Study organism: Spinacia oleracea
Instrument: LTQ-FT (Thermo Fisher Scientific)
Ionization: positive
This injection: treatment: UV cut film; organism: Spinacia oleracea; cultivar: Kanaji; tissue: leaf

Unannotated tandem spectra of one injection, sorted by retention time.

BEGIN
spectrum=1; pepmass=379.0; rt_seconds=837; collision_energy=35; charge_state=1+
peak_mz;height
310.9;1.000
309.9;0.884
END

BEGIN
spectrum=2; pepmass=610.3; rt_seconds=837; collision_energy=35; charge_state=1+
peak_mz;height
578.2;0.077
577.3;0.209
449.2;0.213
448.2;1.000
436.2;0.130
434.2;0.032
398.2;0.234
397.2;0.952
368.1;0.123
366.2;0.054
365.2;0.130
236.2;0.083
195.1;0.171
174.2;0.045
END

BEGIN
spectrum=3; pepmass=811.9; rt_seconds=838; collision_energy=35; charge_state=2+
peak_mz;height
1222.6;0.139
1166.5;0.099
1165.5;0.259
1164.5;0.122
1066.4;0.113
793.6;0.120
788.5;0.206
737.4;0.532
736.7;1.000
722.8;0.192
681.0;0.280
680.3;0.776
667.0;0.123
666.2;0.234
END

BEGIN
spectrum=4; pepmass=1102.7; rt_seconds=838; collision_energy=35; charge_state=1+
peak_mz;height
1084.6;0.309
1044.3;0.328
1043.3;0.071
989.3;0.070
971.4;0.078
893.4;0.074
892.4;0.084
666.3;1.000
665.2;0.562
648.2;0.286
647.3;0.138
608.2;0.105
486.3;0.109
485.3;0.118
END

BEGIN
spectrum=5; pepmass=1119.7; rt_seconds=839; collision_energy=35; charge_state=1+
peak_mz;height
999.1;1.000
564.3;0.379
END

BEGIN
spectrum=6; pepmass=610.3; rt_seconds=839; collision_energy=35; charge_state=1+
peak_mz;height
578.3;0.097
577.2;0.239
449.2;0.215
448.1;0.892
436.1;0.117
398.3;0.245
397.2;1.000
368.2;0.124
366.2;0.058
365.3;0.136
236.2;0.086
195.1;0.160
174.2;0.032
END

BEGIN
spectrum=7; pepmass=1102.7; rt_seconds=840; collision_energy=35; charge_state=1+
peak_mz;height
1084.5;0.330
1044.3;0.377
893.4;0.100
892.4;0.100
666.3;1.000
665.2;0.673
648.3;0.281
647.2;0.134
608.2;0.114
607.2;0.125
504.2;0.074
486.3;0.200
485.3;0.116
339.1;0.139
END

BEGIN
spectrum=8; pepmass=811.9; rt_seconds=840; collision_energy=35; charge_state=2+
peak_mz;height
1222.5;0.130
1166.5;0.106
1165.5;0.285
1164.4;0.110
1066.4;0.101
793.7;0.101
788.5;0.267
737.5;0.553
736.7;1.000
722.8;0.188
680.5;0.714
679.9;0.242
666.9;0.129
666.2;0.231
END

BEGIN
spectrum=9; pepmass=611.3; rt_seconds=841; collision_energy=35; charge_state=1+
peak_mz;height
578.2;0.331
450.3;0.150
449.2;1.000
448.1;0.382
437.1;0.120
436.2;0.077
399.3;0.146
398.2;0.955
397.3;0.479
369.2;0.112
366.3;0.131
236.2;0.075
196.1;0.084
195.1;0.173
END

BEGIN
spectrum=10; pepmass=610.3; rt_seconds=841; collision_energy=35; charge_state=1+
peak_mz;height
578.3;0.081
577.2;0.199
449.2;0.260
448.2;0.974
436.1;0.133
434.2;0.036
398.2;0.264
397.2;1.000
368.2;0.118
366.3;0.052
365.2;0.143
236.2;0.072
195.1;0.147
174.0;0.036
END

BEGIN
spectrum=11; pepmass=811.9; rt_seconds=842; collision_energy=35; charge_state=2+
peak_mz;height
1222.5;0.103
1166.4;0.069
1165.5;0.166
1164.5;0.075
1066.4;0.082
793.6;0.076
788.5;0.150
737.9;0.067
736.9;1.000
723.0;0.186
681.0;0.257
680.2;0.429
667.0;0.070
666.2;0.156
END

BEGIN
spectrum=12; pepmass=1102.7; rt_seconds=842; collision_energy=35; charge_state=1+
peak_mz;height
1084.4;0.304
1044.4;0.292
893.4;0.067
892.5;0.061
666.3;1.000
665.2;0.619
648.3;0.258
647.3;0.144
607.3;0.079
487.3;0.077
486.3;0.174
485.2;0.109
391.2;0.077
339.1;0.076
END

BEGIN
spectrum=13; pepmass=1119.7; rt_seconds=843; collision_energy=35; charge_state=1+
peak_mz;height
1008.8;1.000
948.2;0.474
619.7;0.343
615.7;0.375
END

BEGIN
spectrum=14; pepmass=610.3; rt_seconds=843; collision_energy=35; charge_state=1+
peak_mz;height
578.4;0.077
577.2;0.218
449.2;0.209
448.2;1.000
436.1;0.126
398.2;0.214
397.3;0.972
368.1;0.108
366.2;0.052
365.2;0.137
236.2;0.078
195.1;0.163
174.1;0.033
END

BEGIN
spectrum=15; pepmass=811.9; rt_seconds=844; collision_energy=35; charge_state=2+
peak_mz;height
1222.5;0.125
1166.5;0.103
1165.5;0.259
1164.6;0.118
1066.4;0.123
793.9;0.103
788.5;0.220
737.6;0.423
736.8;1.000
722.8;0.148
681.0;0.334
680.2;0.636
666.9;0.126
666.2;0.269
END

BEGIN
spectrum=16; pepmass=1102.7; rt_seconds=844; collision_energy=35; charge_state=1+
peak_mz;height
1084.5;0.334
1044.3;0.272
1043.2;0.079
893.4;0.059
746.3;0.057
666.2;1.000
665.1;0.660
648.4;0.227
647.2;0.155
608.4;0.101
487.1;0.063
486.1;0.156
485.2;0.120
339.2;0.066
END

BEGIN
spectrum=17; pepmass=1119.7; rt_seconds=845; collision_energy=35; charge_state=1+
peak_mz;height
1077.8;1.000
431.2;0.304
END

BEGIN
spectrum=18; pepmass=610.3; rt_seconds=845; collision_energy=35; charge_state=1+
peak_mz;height
592.3;0.035
578.3;0.092
577.2;0.233
449.2;0.253
448.2;0.974
436.2;0.121
398.3;0.231
397.2;1.000
368.3;0.101
366.2;0.051
365.3;0.151
236.1;0.089
195.2;0.167
174.2;0.035
END

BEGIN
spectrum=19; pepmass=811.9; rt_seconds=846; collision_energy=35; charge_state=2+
peak_mz;height
1222.5;0.091
1166.5;0.080
1165.5;0.179
1164.5;0.067
793.6;0.083
789.1;0.069
788.3;0.114
737.9;0.090
737.0;1.000
728.1;0.069
722.8;0.106
681.0;0.212
680.2;0.505
666.5;0.234
END

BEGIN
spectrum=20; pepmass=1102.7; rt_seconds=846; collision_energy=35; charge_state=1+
peak_mz;height
1084.6;0.298
1044.4;0.342
893.3;0.078
892.3;0.090
666.2;1.000
665.2;0.646
648.3;0.236
647.1;0.219
608.3;0.111
607.3;0.074
505.3;0.111
486.2;0.196
485.3;0.164
339.2;0.061
END

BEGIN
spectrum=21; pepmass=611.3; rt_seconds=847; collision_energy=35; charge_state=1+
peak_mz;height
578.3;0.297
450.3;0.178
449.2;0.998
448.2;0.437
437.3;0.105
399.2;0.166
398.2;1.000
397.2;0.461
369.2;0.091
366.2;0.148
365.2;0.088
236.2;0.087
196.1;0.083
195.1;0.173
END

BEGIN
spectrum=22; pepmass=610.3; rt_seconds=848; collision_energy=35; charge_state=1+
peak_mz;height
591.2;0.039
578.3;0.081
577.2;0.211
449.3;0.208
448.2;1.000
436.1;0.120
434.3;0.038
398.2;0.216
397.2;0.948
368.2;0.113
366.2;0.047
365.2;0.142
236.3;0.093
195.1;0.170
END

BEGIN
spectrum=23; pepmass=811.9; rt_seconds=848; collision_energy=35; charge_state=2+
peak_mz;height
1222.6;0.147
1166.5;0.120
1165.5;0.234
1164.6;0.155
1066.5;0.103
794.1;0.102
788.5;0.247
737.5;0.574
736.7;1.000
723.1;0.249
681.0;0.347
680.2;0.667
667.0;0.119
666.2;0.244
END

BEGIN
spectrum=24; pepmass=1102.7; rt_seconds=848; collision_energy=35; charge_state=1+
peak_mz;height
1084.7;0.315
1084.1;0.101
1044.3;0.368
893.4;0.093
892.2;0.128
666.3;1.000
665.3;0.683
648.3;0.285
647.3;0.201
608.2;0.121
607.3;0.125
486.2;0.212
485.2;0.138
339.2;0.103
END

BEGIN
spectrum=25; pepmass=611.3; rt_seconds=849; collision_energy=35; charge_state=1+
peak_mz;height
579.3;0.072
578.2;0.337
450.2;0.148
449.2;0.929
448.2;0.418
437.1;0.138
399.3;0.126
398.2;1.000
397.2;0.417
369.2;0.090
366.3;0.147
236.2;0.066
196.2;0.085
195.1;0.158
END

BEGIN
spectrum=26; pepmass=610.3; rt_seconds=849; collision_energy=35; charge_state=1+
peak_mz;height
578.3;0.093
577.2;0.223
449.2;0.249
448.1;0.946
436.0;0.122
434.2;0.033
398.2;0.256
397.3;1.000
368.2;0.120
366.3;0.052
365.2;0.127
236.2;0.092
195.2;0.188
174.1;0.034
END

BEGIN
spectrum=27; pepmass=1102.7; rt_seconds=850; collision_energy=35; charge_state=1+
peak_mz;height
1084.5;0.347
1044.3;0.245
893.4;0.091
892.2;0.086
666.3;1.000
665.2;0.730
648.3;0.157
647.3;0.156
608.4;0.132
607.2;0.059
514.3;0.065
486.2;0.193
485.3;0.123
339.2;0.069
END

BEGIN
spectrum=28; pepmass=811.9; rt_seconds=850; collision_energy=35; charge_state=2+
peak_mz;height
1222.5;0.107
1166.5;0.084
1165.5;0.240
1164.5;0.115
1066.4;0.102
794.0;0.087
788.5;0.232
737.5;0.397
736.8;1.000
723.5;0.116
722.8;0.135
681.0;0.277
680.3;0.655
666.3;0.192
END

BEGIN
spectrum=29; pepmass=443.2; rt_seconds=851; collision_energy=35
peak_mz;height
281.1;1.000
END

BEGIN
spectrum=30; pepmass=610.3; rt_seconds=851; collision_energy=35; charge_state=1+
peak_mz;height
592.3;0.043
578.2;0.079
577.2;0.239
449.2;0.258
448.2;1.000
436.1;0.145
398.2;0.233
397.2;0.942
368.2;0.108
366.3;0.044
365.2;0.143
348.3;0.033
236.1;0.095
195.1;0.174
END

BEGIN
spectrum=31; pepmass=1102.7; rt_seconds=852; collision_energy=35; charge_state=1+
peak_mz;height
1084.9;0.120
1084.2;0.217
1044.3;0.341
971.4;0.071
893.3;0.088
892.1;0.107
666.2;1.000
665.2;0.718
648.4;0.325
647.4;0.296
608.4;0.109
607.2;0.142
486.3;0.195
339.1;0.099
END

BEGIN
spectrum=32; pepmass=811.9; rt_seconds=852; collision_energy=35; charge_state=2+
peak_mz;height
1222.6;0.156
1165.5;0.275
1164.5;0.116
1066.4;0.110
793.7;0.119
788.5;0.212
737.5;0.575
736.7;1.000
723.6;0.117
722.8;0.192
680.7;0.805
680.0;0.293
667.0;0.119
666.3;0.255
END

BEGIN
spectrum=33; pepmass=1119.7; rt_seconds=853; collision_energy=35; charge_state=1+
peak_mz;height
810.0;1.000
617.5;0.742
END

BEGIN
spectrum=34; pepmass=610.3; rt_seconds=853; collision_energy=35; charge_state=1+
peak_mz;height
578.2;0.091
577.2;0.216
449.2;0.214
448.2;1.000
436.2;0.108
398.2;0.231
397.2;0.942
368.1;0.110
366.2;0.042
365.2;0.151
236.2;0.105
224.3;0.035
195.1;0.182
174.3;0.031
END

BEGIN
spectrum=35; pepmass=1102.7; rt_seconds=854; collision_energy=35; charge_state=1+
peak_mz;height
1084.7;0.407
1044.3;0.296
989.3;0.073
893.3;0.071
892.6;0.156
666.3;0.982
665.2;1.000
648.3;0.263
647.2;0.232
608.3;0.128
607.3;0.075
504.2;0.089
486.2;0.180
485.2;0.139
END

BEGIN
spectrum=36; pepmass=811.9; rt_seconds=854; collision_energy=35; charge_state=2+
peak_mz;height
1222.5;0.137
1165.5;0.255
1164.5;0.101
1066.4;0.122
794.1;0.102
788.6;0.231
737.5;0.517
736.7;1.000
723.5;0.101
722.8;0.169
681.0;0.256
680.2;0.744
667.0;0.102
666.2;0.232
END

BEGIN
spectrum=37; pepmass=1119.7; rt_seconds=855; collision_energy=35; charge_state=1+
peak_mz;height
938.3;1.000
END

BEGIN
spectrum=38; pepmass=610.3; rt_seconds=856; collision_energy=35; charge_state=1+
peak_mz;height
578.2;0.068
577.2;0.247
449.2;0.207
448.1;1.000
436.1;0.125
398.2;0.244
397.2;0.989
368.1;0.122
366.3;0.043
365.2;0.129
236.2;0.096
195.1;0.178
174.2;0.035
END

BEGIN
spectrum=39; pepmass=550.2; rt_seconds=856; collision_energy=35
peak_mz;height
532.2;0.335
514.2;0.469
445.1;1.000
427.2;0.153
344.1;0.308
207.1;0.087
END

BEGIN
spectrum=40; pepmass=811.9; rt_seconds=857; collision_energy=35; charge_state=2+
peak_mz;height
1222.5;0.142
1166.5;0.090
1165.5;0.204
1164.6;0.127
1066.4;0.107
794.0;0.100
788.5;0.217
737.5;0.413
736.8;1.000
722.8;0.176
681.0;0.285
680.2;0.633
667.1;0.081
666.2;0.215
END

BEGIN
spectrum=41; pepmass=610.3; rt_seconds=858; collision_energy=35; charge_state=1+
peak_mz;height
591.3;0.032
578.3;0.087
577.3;0.233
449.3;0.242
448.2;0.983
436.1;0.137
434.1;0.033
398.3;0.211
397.2;1.000
368.1;0.115
366.3;0.045
365.2;0.150
236.2;0.099
195.1;0.187
END

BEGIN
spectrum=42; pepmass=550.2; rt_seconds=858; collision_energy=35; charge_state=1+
peak_mz;height
532.1;0.292
514.1;0.377
445.1;1.000
427.2;0.145
344.0;0.293
207.2;0.065
END

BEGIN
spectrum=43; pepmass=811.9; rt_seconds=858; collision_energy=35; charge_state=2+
peak_mz;height
1222.5;0.139
1166.5;0.125
1165.5;0.236
1164.5;0.109
1066.4;0.112
793.6;0.116
789.0;0.099
788.3;0.164
737.5;0.436
736.8;1.000
722.8;0.173
681.0;0.271
680.2;0.692
666.5;0.280
END

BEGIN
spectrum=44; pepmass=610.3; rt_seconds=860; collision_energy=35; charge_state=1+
peak_mz;height
592.3;0.038
578.2;0.113
577.2;0.229
449.3;0.258
448.2;0.986
436.1;0.119
434.3;0.035
398.3;0.245
397.3;1.000
368.2;0.122
366.2;0.063
365.2;0.130
236.2;0.083
195.1;0.164
END

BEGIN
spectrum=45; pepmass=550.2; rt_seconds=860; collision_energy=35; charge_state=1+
peak_mz;height
532.2;0.351
514.2;0.541
496.2;0.032
445.1;1.000
427.1;0.145
417.2;0.031
344.1;0.256
315.9;0.035
207.2;0.088
END

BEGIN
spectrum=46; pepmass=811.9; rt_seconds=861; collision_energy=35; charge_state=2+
peak_mz;height
1222.5;0.147
1166.4;0.147
1165.4;0.272
1164.5;0.146
1066.5;0.124
788.5;0.264
737.5;0.535
736.7;1.000
723.5;0.111
722.8;0.164
681.0;0.398
680.2;0.755
667.0;0.144
666.2;0.258
END

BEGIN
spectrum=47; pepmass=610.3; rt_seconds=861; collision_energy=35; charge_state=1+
peak_mz;height
592.2;0.036
578.2;0.100
577.2;0.231
449.2;0.247
448.2;1.000
436.1;0.114
398.2;0.215
397.2;0.996
368.1;0.121
366.3;0.039
365.2;0.130
236.2;0.098
195.1;0.185
174.2;0.038
END

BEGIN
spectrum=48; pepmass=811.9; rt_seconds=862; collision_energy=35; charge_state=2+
peak_mz;height
1222.5;0.096
1166.5;0.076
1165.5;0.188
1164.5;0.072
793.6;0.090
788.6;0.179
737.9;0.066
736.9;1.000
728.0;0.068
723.6;0.074
722.8;0.120
681.0;0.183
680.2;0.493
666.3;0.161
END

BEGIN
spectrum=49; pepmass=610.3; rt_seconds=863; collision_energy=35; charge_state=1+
peak_mz;height
578.3;0.085
577.2;0.237
449.2;0.226
448.1;1.000
436.1;0.126
398.3;0.204
397.3;0.967
368.2;0.118
366.2;0.046
365.2;0.145
348.3;0.037
236.2;0.090
195.1;0.174
174.2;0.038
END

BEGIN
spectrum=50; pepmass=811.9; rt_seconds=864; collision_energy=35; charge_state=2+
peak_mz;height
1222.5;0.107
1166.5;0.079
1165.5;0.172
1164.6;0.094
793.5;0.088
789.0;0.078
788.3;0.122
736.9;1.000
728.1;0.076
723.5;0.078
722.8;0.124
681.1;0.213
680.2;0.528
666.3;0.172
END

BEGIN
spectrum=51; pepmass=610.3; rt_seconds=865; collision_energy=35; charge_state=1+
peak_mz;height
578.3;0.075
577.2;0.231
449.2;0.220
448.2;1.000
436.1;0.137
398.3;0.257
397.2;0.929
368.2;0.125
366.3;0.050
365.2;0.137
336.2;0.034
236.2;0.094
195.1;0.190
174.2;0.035
END

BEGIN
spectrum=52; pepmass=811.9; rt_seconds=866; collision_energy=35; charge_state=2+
peak_mz;height
1222.5;0.117
1166.4;0.074
1165.5;0.209
1164.5;0.110
1066.5;0.107
793.6;0.109
788.5;0.194
737.5;0.340
736.7;1.000
723.0;0.229
681.0;0.267
680.2;0.610
667.0;0.086
666.3;0.213
END

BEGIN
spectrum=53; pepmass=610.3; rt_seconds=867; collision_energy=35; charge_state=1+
peak_mz;height
592.3;0.033
578.3;0.090
577.2;0.242
449.2;0.209
448.2;1.000
436.1;0.115
398.2;0.240
397.2;0.979
368.2;0.118
366.2;0.054
365.2;0.136
336.3;0.031
236.3;0.081
195.2;0.181
END

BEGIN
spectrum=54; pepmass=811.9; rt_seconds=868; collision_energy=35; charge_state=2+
peak_mz;height
1222.5;0.113
1166.5;0.100
1165.4;0.271
1164.5;0.116
1066.4;0.092
789.0;0.099
788.4;0.158
737.4;0.531
736.7;1.000
723.0;0.251
681.0;0.327
680.2;0.635
666.9;0.118
666.2;0.220
END

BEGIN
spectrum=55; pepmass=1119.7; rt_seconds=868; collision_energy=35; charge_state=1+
peak_mz;height
1087.0;0.871
1075.1;1.000
END

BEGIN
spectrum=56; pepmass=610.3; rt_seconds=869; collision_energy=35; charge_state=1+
peak_mz;height
592.2;0.031
578.2;0.082
577.2;0.228
449.2;0.196
448.2;1.000
436.2;0.122
398.2;0.215
397.2;0.917
368.2;0.105
366.2;0.045
365.2;0.137
236.1;0.082
195.1;0.181
END

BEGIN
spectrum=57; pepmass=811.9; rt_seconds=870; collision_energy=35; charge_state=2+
peak_mz;height
1222.6;0.123
1166.5;0.107
1165.4;0.280
1164.4;0.144
1066.4;0.114
793.7;0.102
788.5;0.202
737.4;0.556
736.7;1.000
723.0;0.239
681.0;0.351
680.2;0.652
667.0;0.118
666.3;0.240
END

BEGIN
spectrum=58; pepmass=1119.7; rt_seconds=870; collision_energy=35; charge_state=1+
peak_mz;height
1083.6;1.000
677.9;0.577
END

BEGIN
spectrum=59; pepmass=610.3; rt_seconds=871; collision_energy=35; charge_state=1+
peak_mz;height
592.2;0.037
578.2;0.069
577.2;0.224
449.2;0.220
448.2;0.950
436.1;0.137
398.2;0.223
397.2;1.000
368.2;0.109
366.2;0.044
365.2;0.153
236.3;0.087
195.1;0.173
174.1;0.033
END

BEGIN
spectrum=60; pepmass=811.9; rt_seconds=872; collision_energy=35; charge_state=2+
peak_mz;height
1222.5;0.113
1166.5;0.102
1165.4;0.223
1164.4;0.102
794.0;0.111
788.6;0.214
737.5;0.462
736.8;1.000
723.5;0.111
722.8;0.167
681.1;0.262
680.2;0.710
666.9;0.121
666.2;0.190
END

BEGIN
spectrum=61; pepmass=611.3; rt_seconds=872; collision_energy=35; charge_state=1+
peak_mz;height
579.3;0.081
578.2;0.339
450.3;0.195
449.2;1.000
448.2;0.423
437.1;0.130
436.1;0.065
399.3;0.172
398.3;0.934
397.3;0.456
369.3;0.117
366.2;0.124
236.1;0.089
195.1;0.174
END

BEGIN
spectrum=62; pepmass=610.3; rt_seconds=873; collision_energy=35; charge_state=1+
peak_mz;height
578.2;0.100
577.2;0.241
449.2;0.263
448.2;1.000
436.1;0.120
434.2;0.037
398.2;0.287
397.2;0.994
368.1;0.123
366.2;0.050
365.2;0.143
236.2;0.093
224.2;0.043
195.1;0.176
END

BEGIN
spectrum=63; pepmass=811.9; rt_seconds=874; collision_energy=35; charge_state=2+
peak_mz;height
1222.5;0.139
1166.4;0.090
1165.5;0.286
1164.5;0.114
1066.5;0.109
794.1;0.075
788.5;0.327
737.5;0.553
736.7;1.000
728.0;0.078
723.0;0.197
681.0;0.305
680.2;0.666
666.5;0.268
END

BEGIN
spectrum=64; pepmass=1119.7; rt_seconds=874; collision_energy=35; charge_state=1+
peak_mz;height
1101.5;0.794
1053.3;1.000
END

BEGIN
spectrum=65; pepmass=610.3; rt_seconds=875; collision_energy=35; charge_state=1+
peak_mz;height
578.3;0.083
577.3;0.280
449.2;0.260
448.2;1.000
436.1;0.147
434.1;0.039
398.2;0.294
397.2;1.000
368.2;0.125
366.2;0.053
365.2;0.157
236.2;0.097
195.1;0.181
174.1;0.038
END

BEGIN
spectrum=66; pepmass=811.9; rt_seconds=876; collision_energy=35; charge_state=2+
peak_mz;height
1222.5;0.108
1221.6;0.086
1166.5;0.094
1165.5;0.229
1164.5;0.103
1066.4;0.102
793.7;0.116
788.5;0.185
737.5;0.404
736.8;1.000
722.7;0.180
680.9;0.295
680.2;0.627
666.5;0.271
END

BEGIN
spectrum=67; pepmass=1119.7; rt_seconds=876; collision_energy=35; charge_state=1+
peak_mz;height
1064.3;0.514
758.8;0.522
659.5;1.000
556.3;0.310
END

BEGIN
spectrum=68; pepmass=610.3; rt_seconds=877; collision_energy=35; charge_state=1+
peak_mz;height
578.4;0.099
577.2;0.224
449.3;0.193
448.2;1.000
436.1;0.129
434.2;0.031
398.2;0.231
397.2;0.982
368.2;0.116
366.3;0.041
365.2;0.134
236.2;0.094
195.2;0.163
174.2;0.031
END

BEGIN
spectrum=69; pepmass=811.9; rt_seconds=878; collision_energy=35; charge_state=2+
peak_mz;height
1222.5;0.139
1166.5;0.107
1165.4;0.255
1164.5;0.107
1066.4;0.105
788.3;0.150
737.5;0.478
736.8;1.000
723.5;0.111
722.8;0.175
681.0;0.270
680.2;0.749
667.0;0.100
666.2;0.244
END

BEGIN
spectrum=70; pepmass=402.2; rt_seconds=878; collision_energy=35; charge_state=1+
peak_mz;height
393.9;0.162
393.0;0.197
387.6;0.154
384.6;0.702
356.2;0.075
349.9;0.084
294.9;0.370
258.8;0.177
253.2;1.000
252.5;0.667
240.3;0.125
222.9;0.572
150.2;0.079
115.0;0.126
END

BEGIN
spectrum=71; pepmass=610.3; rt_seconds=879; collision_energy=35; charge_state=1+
peak_mz;height
578.3;0.088
577.2;0.225
449.2;0.215
448.2;1.000
436.1;0.130
434.2;0.033
398.2;0.241
397.2;0.975
368.2;0.119
366.2;0.048
365.2;0.135
236.2;0.082
195.1;0.179
174.2;0.040
END

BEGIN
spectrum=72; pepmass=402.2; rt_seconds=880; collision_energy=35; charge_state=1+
peak_mz;height
385.1;0.116
384.2;0.485
383.3;0.111
369.8;0.300
344.9;0.113
344.1;0.117
295.1;0.243
286.4;0.082
252.9;1.000
252.1;0.127
241.2;0.094
240.0;0.248
223.1;0.277
147.2;0.144
END

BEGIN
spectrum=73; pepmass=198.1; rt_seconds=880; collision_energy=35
peak_mz;height
181.1;1.000
END

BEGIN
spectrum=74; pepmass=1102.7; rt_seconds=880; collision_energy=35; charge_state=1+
peak_mz;height
1084.5;0.332
1044.4;0.338
893.3;0.142
892.4;0.114
666.3;1.000
665.1;0.663
648.4;0.228
647.3;0.097
608.2;0.103
607.3;0.073
487.2;0.053
486.4;0.134
485.3;0.099
339.2;0.072
END

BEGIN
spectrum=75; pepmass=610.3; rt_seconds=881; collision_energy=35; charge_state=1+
peak_mz;height
592.2;0.034
578.3;0.092
577.2;0.217
449.3;0.221
448.2;0.995
436.1;0.131
398.3;0.268
397.2;1.000
368.1;0.105
366.3;0.056
365.2;0.146
236.2;0.087
195.1;0.173
174.2;0.034
END

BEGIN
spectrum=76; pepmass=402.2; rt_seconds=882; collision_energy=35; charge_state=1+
peak_mz;height
384.6;0.414
359.4;0.093
354.6;0.105
310.2;0.109
294.7;0.098
277.4;0.080
258.7;0.129
252.9;1.000
251.3;0.097
241.2;0.214
238.1;0.063
222.8;0.407
198.0;0.103
114.9;0.091
END

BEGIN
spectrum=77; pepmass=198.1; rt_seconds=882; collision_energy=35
peak_mz;height
181.1;1.000
END

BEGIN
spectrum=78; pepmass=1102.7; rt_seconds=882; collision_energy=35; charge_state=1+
peak_mz;height
1084.7;0.464
1044.5;0.190
1043.9;0.167
893.4;0.089
892.5;0.085
666.2;0.813
665.3;1.000
648.3;0.392
647.3;0.211
607.3;0.126
504.2;0.097
486.3;0.150
485.4;0.195
339.1;0.082
END

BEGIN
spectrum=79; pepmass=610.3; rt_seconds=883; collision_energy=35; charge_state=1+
peak_mz;height
578.2;0.085
577.3;0.246
449.2;0.237
448.2;1.000
437.2;0.032
436.2;0.143
398.2;0.240
397.2;0.994
368.2;0.136
366.2;0.054
365.2;0.133
236.2;0.089
195.2;0.186
174.2;0.033
END

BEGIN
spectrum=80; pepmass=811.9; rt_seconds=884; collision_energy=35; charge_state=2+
peak_mz;height
1222.5;0.099
1166.5;0.094
1165.5;0.189
1066.4;0.085
793.5;0.078
788.6;0.151
737.9;0.101
737.0;1.000
723.5;0.107
722.8;0.105
681.0;0.341
680.2;0.474
666.9;0.079
666.2;0.165
END

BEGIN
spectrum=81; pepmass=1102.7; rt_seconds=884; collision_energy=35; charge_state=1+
peak_mz;height
1084.5;0.471
1044.3;0.314
989.4;0.087
971.5;0.082
892.3;0.122
666.2;1.000
665.3;0.791
648.2;0.399
647.2;0.292
608.3;0.129
607.3;0.092
486.2;0.193
485.2;0.165
339.3;0.076
END

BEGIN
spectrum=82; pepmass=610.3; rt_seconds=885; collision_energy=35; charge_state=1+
peak_mz;height
592.3;0.039
578.2;0.086
577.2;0.236
449.2;0.247
448.2;1.000
436.1;0.136
398.2;0.252
397.2;0.987
368.2;0.099
366.3;0.041
365.2;0.131
236.2;0.090
195.1;0.181
174.2;0.036
END

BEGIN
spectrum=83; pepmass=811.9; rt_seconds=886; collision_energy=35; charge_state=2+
peak_mz;height
1222.5;0.152
1166.4;0.114
1165.5;0.219
1164.6;0.160
1066.4;0.108
793.6;0.090
788.5;0.240
737.4;0.605
736.8;1.000
723.5;0.098
722.8;0.209
681.0;0.323
680.2;0.643
666.5;0.300
END

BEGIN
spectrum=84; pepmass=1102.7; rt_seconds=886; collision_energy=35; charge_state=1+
peak_mz;height
1084.6;0.323
1084.0;0.084
1044.4;0.255
989.4;0.065
892.5;0.116
666.3;1.000
665.2;0.592
648.1;0.259
647.2;0.181
608.3;0.138
607.2;0.076
486.2;0.133
485.4;0.180
339.2;0.113
END

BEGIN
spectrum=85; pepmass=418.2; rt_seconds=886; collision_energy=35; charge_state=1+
peak_mz;height
400.2;0.125
382.0;0.043
286.0;0.080
268.1;0.038
238.2;1.000
148.2;0.078
END

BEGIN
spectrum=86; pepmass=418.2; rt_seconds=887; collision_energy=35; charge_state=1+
peak_mz;height
400.0;0.108
382.0;0.036
286.1;0.082
268.2;0.041
238.1;1.000
148.2;0.075
END

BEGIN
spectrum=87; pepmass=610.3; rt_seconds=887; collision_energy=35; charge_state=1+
peak_mz;height
578.3;0.088
577.2;0.236
449.1;0.198
448.2;1.000
436.2;0.109
398.2;0.235
397.2;0.930
368.1;0.105
366.2;0.050
365.2;0.131
236.2;0.089
195.1;0.145
174.2;0.039
END

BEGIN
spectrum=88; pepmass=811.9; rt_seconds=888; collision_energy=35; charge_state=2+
peak_mz;height
1222.5;0.146
1166.5;0.135
1165.5;0.260
1164.5;0.110
1066.5;0.114
793.7;0.110
788.5;0.272
737.4;0.618
736.8;1.000
723.5;0.129
722.8;0.163
681.0;0.333
680.2;0.715
666.4;0.358
END

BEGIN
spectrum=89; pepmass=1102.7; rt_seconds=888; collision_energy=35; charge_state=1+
peak_mz;height
1084.7;0.260
1084.0;0.083
1044.4;0.279
1043.7;0.078
893.4;0.120
892.3;0.074
666.2;1.000
665.2;0.773
648.3;0.258
647.2;0.289
608.3;0.079
607.4;0.104
486.2;0.161
485.3;0.146
END

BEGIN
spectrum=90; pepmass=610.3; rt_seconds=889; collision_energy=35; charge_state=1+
peak_mz;height
578.3;0.121
577.2;0.230
449.3;0.237
448.2;1.000
437.2;0.038
436.1;0.127
398.2;0.276
397.2;0.963
368.2;0.094
366.3;0.046
365.2;0.111
236.3;0.079
195.1;0.181
174.2;0.037
END

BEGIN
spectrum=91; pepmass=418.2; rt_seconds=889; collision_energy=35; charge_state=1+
peak_mz;height
400.2;0.115
286.0;0.088
268.2;0.036
238.1;1.000
148.2;0.066
END
